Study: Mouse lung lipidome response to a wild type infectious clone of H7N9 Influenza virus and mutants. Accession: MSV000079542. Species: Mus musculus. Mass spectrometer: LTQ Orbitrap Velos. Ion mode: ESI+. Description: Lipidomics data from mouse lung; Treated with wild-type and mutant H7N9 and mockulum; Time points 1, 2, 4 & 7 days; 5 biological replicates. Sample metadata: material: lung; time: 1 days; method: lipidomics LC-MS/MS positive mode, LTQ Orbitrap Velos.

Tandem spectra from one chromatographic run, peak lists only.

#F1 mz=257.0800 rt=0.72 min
strong (>30%): 257.0782
medium (5-30%): 98.9750 187.0366 213.0758 228.0865
weak (<5%): 169.0262 172.0499 185.0448 195.0416 197.0122 197.0565 216.0996 223.0472 225.0629 228.0681 229.9224 233.8815 240.0984

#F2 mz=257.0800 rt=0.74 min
strong (>30%): 216.0642 228.1677 240.1345
medium (5-30%): 171.0429 173.1306 186.2203 197.2384 200.1059 201.0761 212.1465 213.1122 214.1096 229.1615 238.0828 239.1598
weak (<5%): 135.1077 185.1425 255.1384

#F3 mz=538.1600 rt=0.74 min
strong (>30%): 149.0442 281.0497 283.0474 299.0606 301.0579 346.9726
medium (5-30%): 150.0427 151.0410 167.0546 221.0838 223.0629 225.0436 282.0502 300.0607 344.9750 345.9734 361.0233 417.0312

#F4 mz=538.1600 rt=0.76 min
strong (>30%): 505.0468 521.1631
medium (5-30%): 281.0466 283.0182 520.3503
weak (<5%): 282.0432 433.2716 478.0368

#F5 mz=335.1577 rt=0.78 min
strong (>30%): 264.1713 290.1665 291.1225 293.8858 317.1120
medium (5-30%): 149.9174 205.1160 221.2678 223.2466 233.1125 261.1740 265.1137 275.1098 289.1768 292.1441 299.1512 307.2387 318.2591

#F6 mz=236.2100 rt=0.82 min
strong (>30%): 191.1254 191.9995
medium (5-30%): 151.0903 159.1180 163.1697 165.1764 179.1568 193.1842 194.0883 195.0701 201.2004 204.1052 216.0835 219.1727 226.9826
weak (<5%): 164.1885 177.1194 221.0753

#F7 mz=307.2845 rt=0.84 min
strong (>30%): 153.0552 221.0806 236.1584 247.1212 262.3197 263.0936 264.0978 289.2095 290.2262
medium (5-30%): 149.0487 235.0845 237.1244 248.1282 261.1430 265.9986 271.2278 272.0867 279.2119

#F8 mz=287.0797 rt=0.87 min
strong (>30%): 149.1192 177.0667
medium (5-30%): 205.0471 227.0291 227.0790
weak (<5%): 97.0046 111.0202 148.1115 201.0161 225.0135 259.9696

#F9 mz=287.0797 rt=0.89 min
strong (>30%): 176.9344 204.9491 227.0612
medium (5-30%): 149.1336 229.0858 242.1207 246.0353 258.0766 269.2139 270.1334
weak (<5%): 190.9896 203.0876 223.2094 241.1990 243.0615 244.0894 251.0124 265.8230

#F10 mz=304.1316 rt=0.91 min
strong (>30%): 233.0418
medium (5-30%): 166.1409 167.1918 204.1101 232.1023 244.0448 259.0315 261.0901 286.2930 287.0769
weak (<5%): 165.1463 241.1867 246.2256 260.0718 262.7553

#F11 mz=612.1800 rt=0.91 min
strong (>30%): 355.0681 356.0686 357.0658
medium (5-30%): 149.0443 221.0831 222.0859 223.0795 239.0935 281.0494 283.0472 285.0090 286.0075 287.0047 299.0608 300.0617 301.0563 402.9812 417.0332

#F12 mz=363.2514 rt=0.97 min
strong (>30%): 99.0678 204.9846 247.0493 345.1454
medium (5-30%): 148.9904 245.2625 265.1763 293.1631 302.9461 305.1249 317.0828 319.0647 327.2060 334.7374 335.9551 346.0779
weak (<5%): 275.1978 320.2096
